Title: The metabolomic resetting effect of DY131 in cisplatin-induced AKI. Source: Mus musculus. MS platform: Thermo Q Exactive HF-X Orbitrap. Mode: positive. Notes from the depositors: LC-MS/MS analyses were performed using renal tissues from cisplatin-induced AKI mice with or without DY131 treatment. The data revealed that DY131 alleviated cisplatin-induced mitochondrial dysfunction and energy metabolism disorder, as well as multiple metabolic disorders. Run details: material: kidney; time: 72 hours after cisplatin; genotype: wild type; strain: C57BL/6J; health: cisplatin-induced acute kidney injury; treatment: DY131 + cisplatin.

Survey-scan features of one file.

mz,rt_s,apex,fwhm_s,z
265.1,285,2.8e4,10,-
337.2,285,2.6e4,11,-
840.8,285,3.6e5,10,1
811.8,285,3.0e5,11,1
797.8,285,2.9e5,6,-
841.2,285,2.8e5,9,1
155.0,285,2.8e5,4,-
813.2,285,2.0e5,5,-
266.1,285,1.9e5,12,-
163.1,285,1.5e5,7,-
288.2,285,8.8e4,6,-
158.1,285,7.3e4,5,-
186.1,285,5.2e4,7,-
657.4,285,5.0e4,7,-
314.1,285,4.9e4,4,-
914.9,285,4.0e4,6,-
928.6,285,3.6e4,5,-
826.2,286,3.4e5,11,1
827.5,286,2.7e5,4,-
229.2,286,2.1e5,6,-
146.1,286,1.5e5,3,-
320.1,286,1.0e5,5,-
690.5,286,7.2e4,3,-
657.7,286,4.0e4,7,-
236.1,286,3.9e4,15,-
855.5,287,3.0e5,17,-
855.8,287,2.2e5,8,-
884.9,287,2.1e5,12,1
885.2,287,1.4e5,7,-
657.1,287,1.1e5,4,-
870.5,288,2.2e5,15,-
841.5,288,2.1e5,10,-
899.2,289,2.0e5,4,-
176.1,295,3.0e5,4,-
196.0,295,1.3e5,20,-
306.1,296,2.6e5,4,-
276.2,298,2.9e5,4,-
173.1,299,2.4e5,6,-
247.2,299,1.8e5,7,-
189.1,299,1.6e5,4,-
271.1,299,1.5e5,6,-
255.1,299,1.2e5,5,-
342.2,299,8.3e4,4,-
293.1,299,7.2e4,4,-
96.0,299,7.0e4,7,-
182.0,300,2.8e5,22,-
144.1,300,6.8e4,8,-
158.1,300,6.7e4,6,-
177.1,300,5.6e4,8,-
904.2,300,4.7e4,9,-
320.1,300,3.6e4,6,-
117.1,301,3.2e5,7,-
228.1,301,7.2e4,6,-
225.0,301,7.0e4,19,-
124.1,301,4.3e4,14,-
183.1,302,3.2e5,5,-
226.2,302,7.7e4,18,-
948.2,302,5.4e4,8,-
962.9,302,4.8e4,8,-
313.0,302,3.5e4,7,-
298.1,303,7.9e4,11,-
85.1,303,7.3e4,17,-
323.0,303,6.9e4,15,-
237.1,303,6.7e4,8,-
239.1,303,5.6e4,3,-
256.2,303,5.4e4,8,-
933.5,303,5.3e4,5,-
226.0,303,4.4e4,17,-
297.0,303,4.0e4,10,-
298.0,303,3.8e4,15,-
889.5,303,2.9e4,4,-
111.1,304,2.9e5,7,-
113.0,304,1.2e5,13,-
234.1,304,1.1e5,5,-
200.1,304,1.1e5,4,-
195.0,304,7.0e4,17,-
1021.9,304,6.0e4,10,-
977.9,304,5.8e4,11,-
962.6,304,4.2e4,7,-
201.0,305,1.1e5,17,-
339.0,305,8.2e4,16,-
341.2,305,7.9e4,6,-
1006.9,305,5.8e4,7,-
238.1,305,4.3e4,9,-
918.9,305,4.3e4,5,-
977.2,305,3.8e4,8,-
948.9,305,2.8e4,10,1
185.0,306,1.0e5,18,-
97.1,306,7.9e4,19,-
977.6,306,5.7e4,8,-
992.6,306,5.6e4,7,-
770.8,306,4.8e4,9,-
804.0,306,4.7e4,11,-
792.7,306,4.2e4,6,-
249.1,306,4.2e4,7,-
245.1,306,3.9e4,6,-
212.1,306,3.5e4,8,-
949.2,306,3.1e4,5,-
146.1,306,3.1e4,12,-
112.1,307,3.3e5,18,-
825.7,307,6.2e4,4,1
108.0,307,4.8e4,11,-
139.1,307,4.6e4,6,-
1036.6,307,4.5e4,11,-
781.5,307,4.4e4,8,-
1021.3,307,3.9e4,6,-
793.0,307,3.4e4,10,-
1006.6,307,3.4e4,8,-
202.1,308,2.0e5,18,-
993.6,308,6.6e4,6,-
1007.3,308,6.3e4,9,-
803.8,308,5.3e4,11,-
993.3,308,5.1e4,8,-
350.2,308,5.1e4,3,-
979.2,308,4.5e4,4,-
992.0,308,4.2e4,9,-
215.1,308,1.8e5,5,-
100.1,308,1.1e5,19,-
155.1,308,7.7e4,16,-
289.1,308,7.0e4,6,-
1008.3,308,7.0e4,9,-
175.0,308,6.9e4,16,-
1022.9,308,6.2e4,8,-
1036.3,308,5.4e4,7,1
978.9,308,5.2e4,4,-
978.6,308,5.1e4,9,-
933.2,308,4.0e4,7,-
782.5,308,3.9e4,7,-
248.0,308,3.8e4,8,-
210.0,308,3.0e4,7,-
142.1,308,2.7e4,6,-
145.1,308,2.7e4,8,-
311.0,308,1.8e4,4,-
260.1,309,2.6e5,4,-
291.1,309,1.6e5,6,-
307.0,309,1.6e5,7,-
159.0,309,1.3e5,15,-
268.1,309,9.4e4,7,-
221.1,309,7.4e4,6,-
1037.6,309,5.0e4,7,-
232.0,309,3.4e4,5,-
993.9,309,3.1e4,7,-
1008.6,309,2.8e4,6,-
826.0,310,5.4e4,7,-
98.1,310,5.3e4,17,-
847.6,310,4.7e4,7,-
1035.9,310,4.2e4,8,-
1023.3,310,2.9e4,4,-
288.1,311,2.4e5,5,-
101.1,311,1.3e5,33,-
837.0,311,5.2e4,8,-
139.0,312,1.6e5,19,-
129.1,312,8.2e4,13,-
858.8,312,5.3e4,7,1
256.3,312,3.7e4,7,-
153.1,313,1.5e5,5,-
279.0,313,1.5e5,4,-
241.0,313,1.4e5,20,-
203.1,313,1.3e5,3,-
320.1,313,1.2e5,5,-
263.1,313,7.8e4,4,-
825.8,313,5.8e4,7,-
1021.6,313,5.5e4,10,-
304.1,313,4.9e4,4,-
848.0,313,4.5e4,4,-
359.1,313,4.4e4,4,-
237.2,314,1.2e5,9,-
847.7,314,7.7e4,3,-
859.1,314,6.0e4,8,-
407.2,314,5.7e4,5,-
316.0,314,4.8e4,5,-
870.3,314,4.3e4,5,-
171.1,315,1.6e5,19,-
330.0,316,3.1e5,6,-
398.0,316,7.2e4,9,-
753.1,317,3.5e5,4,-
396.0,317,1.7e5,7,-
332.5,317,1.0e5,5,-
200.0,317,9.2e4,25,-
205.0,317,7.7e4,7,-
72.7,317,6.1e4,5,-
1018.1,318,3.6e5,4,-
813.6,318,3.6e5,4,1
125.6,318,3.5e5,5,-
395.0,318,3.2e5,8,-
1001.1,318,2.7e5,5,-
148.0,318,2.6e5,9,-
378.0,318,2.5e5,4,-
149.0,318,1.6e5,5,-
154.0,318,1.5e5,6,-
388.0,318,1.2e5,9,-
768.1,318,1.1e5,6,-
230.0,318,1.1e5,7,-
314.0,318,9.7e4,6,-
145.0,319,2.9e5,30,-
83.1,319,1.6e5,36,-
94.1,319,9.2e4,9,-
106.1,319,3.3e5,4,-
236.1,319,9.7e4,10,-
773.1,320,1.4e5,5,-
387.0,320,1.1e5,4,-
316.0,320,6.1e4,11,-
414.0,321,3.0e5,10,-
330.0,321,1.6e5,5,-
100.1,321,9.2e4,14,-
274.1,321,5.2e4,5,-
122.1,322,2.3e5,20,-
124.1,322,1.0e5,5,-
226.2,322,8.7e4,5,-
202.1,322,7.5e4,4,-
170.0,322,6.7e4,9,-
173.1,322,6.6e4,4,-
159.1,323,2.2e5,6,-
209.1,323,2.2e5,6,-
271.2,323,1.9e5,6,-
344.2,323,8.3e4,11,-
359.1,323,7.7e4,10,-
89.1,323,7.3e4,7,-
332.0,323,5.9e4,8,-
304.1,323,4.5e4,4,-
375.1,323,3.8e4,4,-
158.1,323,3.2e4,12,-
244.1,324,3.4e5,5,-
111.1,324,3.3e5,17,-
219.0,324,2.5e5,4,-
243.1,324,2.4e5,4,-
344.0,324,1.4e5,6,-
318.2,324,1.3e5,4,-
320.1,324,1.3e5,6,-
247.1,324,7.6e4,13,-
407.1,324,6.8e4,6,-
298.1,324,6.5e4,12,-
228.1,324,6.3e4,5,-
152.1,324,6.0e4,10,-
153.1,324,5.9e4,7,-
255.0,324,4.6e4,4,-
186.1,324,4.1e4,5,-
268.1,324,3.8e4,9,-
289.1,324,3.1e4,5,-
95.1,325,3.5e5,4,-
242.1,325,1.5e5,7,-
279.0,325,1.3e5,5,-
391.1,325,1.1e5,6,-
309.1,325,8.9e4,6,-
96.0,325,6.6e4,13,-
293.2,325,4.6e4,4,-
173.1,325,3.7e4,6,-
147.0,326,2.3e5,10,-
91.0,326,2.0e5,3,-
286.1,326,2.6e4,6,-
261.1,327,1.1e5,8,-
310.1,327,8.1e4,14,-
225.0,327,5.7e4,11,-
199.2,327,3.8e4,7,-
195.1,327,3.7e4,13,-
226.1,328,2.0e5,5,-
256.3,328,5.1e4,14,-
284.1,328,5.0e4,11,-
149.1,328,4.0e4,7,-
109.1,328,3.6e4,7,-
299.1,330,1.2e5,4,-
361.1,330,1.1e5,7,-
98.1,330,1.0e5,9,-
200.1,330,9.5e4,7,-
75.1,330,7.5e4,7,-
194.2,330,4.5e4,13,-
94.1,330,4.5e4,6,-
315.0,331,2.8e5,4,-
128.1,331,2.0e5,16,-
198.1,331,7.2e4,3,-
124.1,331,4.4e4,4,-
157.1,331,2.7e5,4,-
339.0,331,1.2e5,3,-
153.0,331,6.7e4,14,-
362.1,332,3.7e5,4,-
223.0,333,1.0e5,17,-
294.9,334,3.0e5,12,-
387.9,334,2.7e5,4,-
184.9,334,2.0e5,6,-
279.0,334,8.9e4,12,-
182.9,335,3.8e5,6,-
392.9,335,3.1e5,8,-
316.9,335,2.9e5,7,-
280.9,335,2.3e5,5,-
201.9,335,1.4e5,10,-
486.8,336,3.6e5,6,-
472.8,336,3.2e5,5,-
318.9,336,1.9e5,5,-
220.9,336,1.7e5,5,-
378.8,336,1.7e5,5,-
866.7,336,1.6e5,5,-
488.8,336,1.5e5,5,-
282.9,336,1.4e5,5,-
804.7,336,1.3e5,5,-
512.9,336,1.2e5,6,-
376.8,336,8.9e4,9,-
89.1,336,7.5e4,43,-
490.9,336,7.5e4,7,-
150.9,336,7.4e4,6,-
902.6,336,7.1e4,5,-
570.8,337,3.2e5,5,-
826.8,337,3.1e5,4,-
584.8,337,2.9e5,5,-
112.9,337,2.6e5,8,-
728.8,337,2.6e5,4,-
388.9,337,1.4e5,5,-
82.0,337,7.7e4,6,-
904.6,337,6.9e4,5,-
586.8,338,1.3e5,5,-
706.7,338,1.2e5,6,-
218.9,339,3.0e5,10,-
330.8,339,2.1e5,8,-
274.9,339,1.6e5,8,-
610.7,339,6.0e4,5,-
156.0,340,3.4e5,5,-
412.8,340,1.5e5,3,-
314.8,341,2.4e5,5,-
284.1,341,1.6e5,4,-
246.1,341,1.5e5,3,-
232.8,341,8.6e4,4,-
276.8,341,7.3e4,5,-
452.7,341,5.6e4,4,-
227.0,341,5.5e4,4,-
160.9,342,2.9e5,11,-
167.1,342,1.2e5,8,-
119.1,342,9.8e4,8,-
94.1,342,5.0e4,27,-
226.2,342,5.0e4,6,-
162.9,342,4.6e4,8,-
164.1,342,4.7e4,6,-
419.3,342,2.6e4,24,-
354.8,342,1.7e4,8,-
127.1,343,2.5e5,28,-
215.1,343,4.9e4,6,-
189.1,343,3.3e4,4,-
279.1,344,4.7e4,7,-
271.1,344,4.4e4,3,-
225.2,344,2.4e4,5,-
158.1,344,2.3e4,19,-
242.1,344,2.0e4,6,-
165.1,345,2.7e5,30,-
199.0,345,5.6e4,17,-
201.0,345,2.4e4,6,-
293.2,345,1.1e4,6,-
208.2,346,1.8e5,10,-
270.1,346,4.1e4,7,-
74.1,346,2.3e4,19,-
214.1,346,2.0e4,17,-
298.1,346,1.5e4,9,-
317.1,347,4.8e4,4,-
225.2,347,2.7e4,9,-
115.1,347,2.6e4,8,-
131.1,348,1.7e5,5,-
197.1,348,1.1e5,6,-
229.2,348,9.9e4,12,-
236.1,348,3.3e4,10,-
241.0,348,2.6e4,20,-
212.9,348,2.6e4,5,-
75.0,348,1.8e4,12,-
217.1,349,2.3e5,4,-
268.1,349,2.0e5,5,-
177.1,349,7.2e4,5,-
234.0,349,2.0e4,19,-
318.9,349,1.4e4,9,-
283.0,349,1.0e4,4,-
257.1,350,9.7e4,4,-
252.1,350,2.0e4,7,-
346.2,350,1.2e4,7,-
159.2,351,1.1e5,4,-
98.1,351,8.6e4,23,-
166.1,351,4.7e4,23,-
213.0,351,2.5e4,10,-
193.2,351,2.4e4,4,-
84.1,352,2.4e5,5,-
257.1,352,1.5e5,4,-
226.1,352,5.4e4,7,-
139.1,352,4.1e4,26,-
310.1,352,2.5e4,23,-
146.1,353,2.0e5,10,-
169.3,353,1.5e5,4,-
113.1,353,9.3e4,5,-
195.0,353,4.0e4,9,-
209.2,353,3.2e4,17,-
196.0,353,2.4e4,21,-
193.0,353,2.1e4,19,-
536.2,353,1.8e4,25,-
200.1,354,3.7e5,5,-
228.1,354,3.0e5,4,-
117.1,354,2.2e5,5,-
267.1,354,1.5e5,5,-
100.1,354,9.1e4,29,-
457.2,354,3.5e4,7,-
107.1,354,1.6e4,12,-
256.1,355,1.1e5,11,-
143.1,356,1.5e5,5,-
97.1,356,1.3e5,54,-
168.1,356,7.9e4,14,-
403.3,356,5.4e4,3,-
225.2,356,3.2e4,8,-
252.1,356,3.0e4,12,-
